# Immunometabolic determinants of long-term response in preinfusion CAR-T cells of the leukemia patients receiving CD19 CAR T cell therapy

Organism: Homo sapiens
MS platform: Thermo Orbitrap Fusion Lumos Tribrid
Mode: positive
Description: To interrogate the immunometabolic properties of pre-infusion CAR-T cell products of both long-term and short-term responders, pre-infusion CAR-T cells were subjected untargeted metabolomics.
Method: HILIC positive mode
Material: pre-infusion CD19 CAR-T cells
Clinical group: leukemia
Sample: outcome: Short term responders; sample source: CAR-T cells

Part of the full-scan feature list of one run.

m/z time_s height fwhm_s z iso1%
124.0869 82 7.8e6 2 - -
85.0760 82 4.5e6 4 - -
113.0709 82 2.5e6 3 - -
83.0603 82 2.3e6 7 - -
98.0712 82 2.3e6 2 - -
97.0760 82 1.2e6 5 - -
122.0964 85 1.1e7 144 1 9
98.0712 86 1.3e6 2 - -
138.0912 87 1.2e6 4 - -
124.0869 88 8.2e6 2 - -
98.0712 88 2.7e6 2 - -
81.0446 88 1.4e6 3 - -
79.0211 89 4.0e6 10 - -
74.0964 89 2.3e7 19 1 4
195.1227 89 2.4e6 21 - -
138.0912 90 1.3e6 3 - -
226.1803 91 1.4e6 15 1 14
136.0617 92 2.3e6 12 - -
124.0869 93 9.3e6 2 - -
85.0760 93 4.3e6 2 1 6
98.0712 93 3.4e6 2 - -
79.0212 94 2.4e6 5 - -
85.0760 98 5.0e6 5 - -
83.0603 98 2.6e6 10 - -
97.0759 98 1.5e6 4 - -
99.0552 98 1.4e6 3 - -
124.0869 98 7.6e6 3 1 8
98.0712 98 3.0e6 3 - -
123.0553 102 1.0e7 18 1 7
227.1755 102 1.3e6 19 1 13
124.0869 102 5.4e6 2 - -
443.2330 103 1.0e7 16 1 30
252.0197 103 8.0e6 148 - -
100.0756 103 2.4e6 40 - -
229.0038 103 1.8e6 144 - -
74.0964 105 1.9e7 4 1 5
124.0869 106 6.2e6 2 - -
98.0712 106 2.1e6 2 - -
81.0446 106 1.3e6 2 - -
124.0869 108 3.8e6 2 - -
210.9931 108 3.0e6 149 - -
100.0756 108 2.3e6 10 - -
83.0603 108 1.5e6 3 1 5
74.0964 110 1.9e7 12 1 4
124.0869 110 3.7e6 2 - -
98.0712 111 1.2e6 2 - -
97.0760 116 3.3e6 13 - -
100.0756 118 2.2e6 3 - -
98.0712 119 2.9e6 2 - -
113.0708 119 2.1e6 2 - -
74.0964 119 1.9e7 8 - -
192.1595 119 1.1e7 25 - -
85.0760 120 5.7e6 5 1 4
98.0712 120 4.0e6 6 1 5
83.0603 120 2.2e6 13 - -
81.0446 120 1.8e6 4 - -
113.0709 120 1.6e6 6 - -
99.0552 120 1.5e6 3 - -
101.0709 120 1.1e6 6 - -
100.0756 123 2.4e6 4 - -
99.0552 124 1.3e6 5 - -
124.0869 126 1.1e7 2 - -
83.0603 126 2.3e6 6 - -
81.0447 126 1.8e6 4 1 4
99.0552 126 1.5e6 3 - -
100.0756 127 2.3e6 9 - -
124.0869 127 7.1e6 2 - -
74.0964 131 2.1e7 7 1 4
97.0760 132 7.6e6 30 1 5
124.0869 132 5.4e6 2 - -
125.1073 132 3.9e6 34 1 9
98.0712 133 1.9e6 3 - -
74.0964 134 1.5e7 18 - -
136.0617 134 2.8e6 42 - -
124.0869 135 7.1e6 3 - -
130.1590 139 3.2e6 24 - -
100.0756 139 2.3e6 12 - -
125.1073 139 2.2e6 12 - -
83.0603 140 1.4e6 2 - -
85.0760 141 4.2e6 6 - -
124.0869 144 4.9e6 6 1 7
98.0712 144 1.8e6 6 1 6
83.0603 144 1.6e6 9 - -
113.0709 144 1.2e6 2 - -
124.0869 146 5.3e6 2 - -
98.0712 146 2.1e6 2 - -
100.0756 147 2.6e6 6 - -
372.2434 148 4.3e7 16 1 26
470.2589 148 6.1e6 15 1 31
125.1073 148 3.1e6 17 - -
443.2330 148 1.3e6 2 - -
74.0964 151 1.2e7 3 - -
124.0869 152 4.4e6 2 - -
98.0712 152 1.7e6 3 - -
83.0603 152 1.5e6 4 - -
100.0756 153 2.2e6 3 - -
85.0760 156 5.7e6 3 1 5
124.0869 157 6.5e6 2 - -
98.0712 157 2.9e6 2 - -
121.0396 157 1.7e6 4 - -
100.0756 158 2.2e6 4 - -
124.0869 160 5.6e6 3 - -
100.0756 161 2.1e6 7 - -
85.0760 163 4.4e6 3 - -
124.0869 163 7.4e6 2 1 5
98.0712 163 2.5e6 2 1 4
83.0603 163 2.2e6 9 - -
99.0552 163 1.4e6 8 - -
125.1073 165 2.4e6 3 - -
136.0617 167 3.0e6 92 - -
247.0939 167 2.3e6 28 - -
83.0603 168 2.0e6 4 - -
456.2434 168 1.3e6 18 1 39
360.2346 168 1.1e6 16 1 10
85.0760 168 5.9e6 3 - -
101.0709 168 1.3e6 4 - -
124.0869 169 6.1e6 4 - -
100.0756 170 2.1e6 8 - -
358.2278 171 4.3e7 15 1 26
344.2121 171 1.3e7 17 1 22
372.2432 171 7.5e6 2 1 27
139.0501 171 6.9e6 48 - -
121.0396 171 5.9e6 48 - -
125.1073 171 3.9e6 13 - -
203.2197 171 3.7e6 2 - -
130.1590 171 3.5e6 21 - -
83.0603 171 1.7e6 4 - -
115.0865 171 1.4e6 4 - -
98.0712 171 2.4e6 5 - -
124.0869 176 6.3e6 3 1 7
98.0712 176 2.8e6 3 - -
83.0603 176 2.1e6 4 - -
125.1073 180 2.2e6 3 - -
124.0869 183 9.2e6 2 1 6
98.0712 183 3.6e6 2 1 5
83.0603 183 2.2e6 4 - -
97.0759 183 1.8e6 2 - -
81.0446 183 1.7e6 3 - -
113.0708 183 1.4e6 6 - -
99.0552 183 1.3e6 3 - -
85.0760 190 4.1e6 3 1 5
98.0712 190 2.7e6 2 - -
124.0869 190 7.7e6 3 - -
83.0603 190 1.9e6 6 - -
81.0446 190 1.5e6 3 - -
124.0868 194 5.3e6 3 - -
98.0712 194 2.4e6 3 - -
83.0603 194 1.6e6 6 1 6
124.0869 199 2.4e6 2 - -
98.0712 199 1.2e6 2 - -
124.0868 201 2.4e6 2 - -
83.0603 201 1.3e6 2 - -
125.1073 203 2.4e6 57 - -
330.1966 203 1.7e6 20 1 23
124.0868 206 2.9e6 3 - -
85.0759 207 2.3e6 2 - -
124.0869 209 3.1e6 2 - -
97.0759 209 2.5e6 97 - -
98.0712 209 1.8e6 2 - -
83.0603 209 1.4e6 6 1 4
124.0869 212 2.7e6 2 - -
98.0712 212 2.1e6 2 - -
85.0760 212 1.9e6 2 - -
115.0865 215 2.0e6 28 1 6
85.0759 218 1.5e6 2 - -
124.0868 221 2.2e6 3 - -
98.0712 221 2.0e6 2 - -
124.0869 225 4.2e6 3 - -
98.0712 225 3.9e6 3 - -
85.0760 225 1.8e6 2 - -
98.0712 230 5.8e6 3 - -
703.5748 230 4.1e6 3 1 41
124.0869 230 3.9e6 2 - -
85.0760 235 2.9e6 3 - -
98.0712 235 1.8e6 4 - -
124.0869 235 1.8e6 3 - -
130.1589 243 3.7e6 33 - -
782.5691 248 3.5e6 11 1 49
98.0712 249 3.2e6 3 - -
85.0760 249 1.6e6 3 - -
124.0869 249 1.2e6 3 - -
74.0964 252 1.2e6 5 - -
786.6000 253 5.5e6 14 1 47
784.5841 254 3.5e6 11 1 47
760.5846 258 1.3e7 10 1 44
758.5692 259 3.8e6 10 1 46
732.5537 261 2.3e6 9 1 44
724.5276 261 1.2e6 8 1 49
768.5527 266 1.4e6 6 1 44
186.2217 267 2.0e7 47 1 12
253.1448 267 2.0e6 9 1 16
202.2165 270 2.8e7 22 1 8
239.1292 276 1.4e6 5 1 14
130.1590 276 9.7e6 20 1 10
650.4391 276 1.3e6 3 1 39
137.0457 281 4.2e6 12 1 5
343.2955 282 3.0e6 3 1 20
240.2323 282 1.7e6 4 1 14
703.5746 283 1.0e7 5 1 42
74.0965 283 6.7e6 3 - -
74.0964 288 1.2e7 7 1 5
74.0964 291 1.3e7 8 1 4
524.3710 291 2.2e6 3 1 27
496.3399 293 3.8e6 3 1 26
627.5348 295 3.5e6 5 1 43
113.1072 300 3.1e6 6 1 6
130.1590 300 1.4e6 3 - -
158.1539 303 1.5e6 7 1 10
130.1590 304 1.3e6 20 - -
199.0012 305 2.2e6 69 1 7
181.0285 306 1.3e6 30 - -
136.0617 307 4.9e6 56 1 6
74.0964 307 1.1e7 2 1 4
103.0866 307 2.4e6 8 - -
140.0018 307 1.5e6 29 - -
74.0964 310 1.9e7 6 - -
115.0865 314 1.6e6 8 1 6
74.0964 315 1.7e7 7 - -
74.0965 318 1.1e7 3 - -
158.1539 319 1.9e6 5 1 9
713.0666 332 3.1e6 8 1 11
711.0695 332 2.6e6 9 1 12
115.0865 332 1.3e6 13 - -
717.0604 332 1.3e6 9 1 9
709.0725 332 1.3e6 8 1 10
104.1070 335 2.0e7 8 1 0
208.1161 335 2.0e7 6 1 11
118.0862 341 5.3e6 14 1 5
74.0965 341 2.9e6 4 - -
233.0544 346 2.5e6 3 1 6
100.0869 355 2.6e6 4 1 5
121.0841 357 1.6e7 2 1 8
119.0685 363 2.0e6 4 1 9
167.0897 363 1.3e8 8 1 9
121.0841 363 6.5e7 8 1 0
104.0575 363 7.0e6 8 1 7
122.0873 363 5.2e6 7 1 3
166.0865 363 2.5e6 8 - -
118.0651 363 1.5e6 8 - -
150.0631 363 1.2e6 7 1 9
120.0808 363 1.2e6 8 - -
211.0535 364 5.2e6 10 1 8
119.0685 365 1.8e6 3 1 10
167.1628 366 1.2e7 11 1 8
132.1018 366 1.2e6 6 - -
118.0862 368 6.5e6 9 - -
139.0501 368 1.8e6 8 1 9
113.1072 369 1.5e6 10 - -
74.0964 371 2.1e6 28 - -
121.0841 374 1.9e6 7 - -
104.9923 376 1.8e6 6 1 2
189.0049 377 2.4e6 5 1 4
333.0386 378 2.4e6 4 1 9
355.0205 378 2.0e6 4 1 8
311.0567 378 1.7e6 4 1 9
359.1245 378 1.5e6 11 1 17
167.0229 379 7.2e6 5 1 5
341.0829 379 1.7e6 6 - -
132.1019 380 1.6e6 15 1 6
197.0492 381 1.1e7 4 - -
188.0918 381 8.5e6 12 - -
219.0312 381 2.8e6 6 - -
371.1092 381 2.3e6 4 - -
349.1273 381 2.0e6 4 - -
393.0913 381 1.2e6 4 - -
385.0468 381 1.1e6 7 - -
265.1119 381 1.7e6 3 1 11
363.0649 381 1.6e6 6 1 5
186.9955 383 2.2e6 6 1 5
104.9923 384 2.9e6 7 1 2
300.9465 390 1.2e6 3 - -
218.9433 391 7.6e6 7 1 5
156.0421 391 4.4e6 7 1 6
137.9434 391 1.4e6 2 - -
228.9973 391 1.2e6 7 - -
316.9204 392 1.1e7 6 1 7
414.8975 392 4.3e6 5 1 11
512.8742 392 2.5e6 5 - -
610.8511 392 1.6e6 5 1 12
528.8482 393 1.6e7 4 1 10
626.8251 393 8.4e6 4 1 15
234.9174 393 1.0e8 5 1 5
332.8944 393 9.6e7 4 1 7
136.9401 393 8.9e7 5 1 2
430.8713 393 1.8e7 4 1 8
112.8956 393 3.1e6 5 - -
336.8903 393 2.9e6 4 1 8
308.8500 393 2.3e6 5 1 5
724.8018 393 1.9e6 4 1 20
238.9134 393 1.6e6 4 - -
532.8449 393 1.2e6 4 - -
176.8754 394 1.5e6 7 - -
118.0862 398 2.5e6 12 - -
157.0971 399 2.0e6 6 1 8
74.0964 402 1.8e6 20 - -
199.0012 402 1.2e6 13 1 6
80.1309 404 2.5e6 2 - -
204.1230 404 1.8e6 6 1 10
113.1072 404 1.7e6 23 1 8
80.1309 406 5.1e6 2 - -
136.0618 408 3.1e6 20 - -
118.0862 408 2.4e6 3 - -
170.1003 409 6.6e6 5 1 5
126.1364 410 5.0e7 5 1 5
80.1309 410 2.1e7 4 1 5
188.0918 411 3.9e6 9 1 8
80.1309 412 1.5e7 3 - -
116.0705 412 9.0e6 4 1 5
305.0845 412 1.3e6 3 1 11
126.0220 413 4.3e6 3 1 2
131.1178 413 1.6e6 6 1 7
169.9858 413 3.2e6 4 - -
160.0345 414 2.7e6 2 - -
251.9889 414 1.5e6 4 - -
334.1067 415 3.7e6 2 1 11
333.9923 415 1.8e6 6 - -
284.9725 415 1.6e6 3 - -
324.0408 415 1.5e6 2 - -
140.0682 415 1.3e6 3 - -
186.9850 416 2.6e6 3 - -
244.9541 417 6.1e6 8 - -
178.2857 417 3.7e6 7 - -
408.9603 417 2.8e6 8 - -
326.9571 417 2.2e6 5 - -
638.5140 417 1.6e6 6 - -
186.9875 418 2.8e6 8 - -
720.5173 418 2.6e6 6 - -
490.9632 418 2.3e6 9 - -
515.0077 418 3.6e8 8 1 13
597.0109 418 1.9e8 8 1 15
679.0136 418 1.1e8 7 1 17
761.0163 418 6.6e7 7 1 20
720.0151 418 6.7e6 6 - -
638.0124 418 4.8e6 7 - -
761.5182 418 2.8e6 7 - -
75.4456 418 2.5e6 7 - -
161.0185 418 1.9e6 6 - -
572.9659 418 1.7e6 7 - -
582.9949 418 1.6e6 7 - -
75.4470 418 1.4e6 6 - -
84.5571 418 1.3e6 7 - -
268.9986 419 1.5e9 8 1 7
433.0047 419 5.0e8 8 1 11
351.0016 419 4.6e8 8 1 9
254.9829 419 7.0e6 9 - -
246.9511 419 1.9e6 7 - -
108.2503 419 1.2e6 7 - -
202.0887 419 1.1e6 6 - -
186.9954 419 5.0e8 9 1 4
104.9923 419 2.2e8 9 1 2
418.9893 419 2.6e6 8 - -
500.9921 419 2.4e6 9 - -
172.9797 419 1.1e6 7 - -
336.9862 420 1.7e6 8 - -
268.9766 420 3.4e6 7 - -
679.5149 420 2.1e6 6 - -
178.2834 421 3.3e6 6 - -
514.9719 421 2.2e6 8 - -
104.9965 421 1.8e6 8 - -
268.9717 422 1.6e6 3 - -
666.9871 423 1.3e6 10 - -
202.2165 425 4.0e6 87 - -
625.9851 425 1.3e6 5 - -
140.0681 426 1.2e6 4 - -
189.0048 429 3.1e6 4 1 5
167.0228 429 2.5e6 3 - -
271.0078 429 2.3e6 2 - -
140.0681 430 1.6e6 7 - -
529.0790 431 1.3e6 10 1 19
283.0699 432 1.4e7 15 1 8
365.0729 432 4.0e6 14 1 10
447.0761 432 2.6e6 9 1 13
197.0492 433 1.5e6 3 - -
219.0312 433 1.4e6 3 - -
74.0964 438 1.4e6 8 - -
239.1061 441 5.3e7 6 1 9
261.0880 441 3.3e7 6 1 8
499.1866 442 2.9e6 5 1 20
521.1685 442 2.2e6 5 1 19
543.1504 442 1.8e6 5 1 22
297.1592 442 1.3e6 4 1 9
477.2047 442 1.2e6 5 1 19
132.0767 461 2.0e6 8 1 4
365.1054 478 2.7e7 7 1 14
335.0950 478 6.5e6 27 1 12
74.0964 490 1.8e6 105 - -
258.1101 491 6.1e6 7 1 8
280.0921 491 3.5e6 8 1 8
147.0765 493 1.2e7 7 1 6
130.0499 493 7.7e6 7 1 6
191.0404 494 1.7e6 6 1 5
84.0443 494 1.4e6 7 1 6
133.0607 503 1.4e6 6 1 4
238.0452 503 1.2e6 7 1 5
131.1178 507 1.1e6 9 - -
118.0862 508 2.0e6 51 - -
370.0522 512 7.6e6 7 1 11
118.0862 512 2.3e6 3 - -
392.0342 512 1.9e6 7 - -
348.0704 513 2.6e7 7 1 10
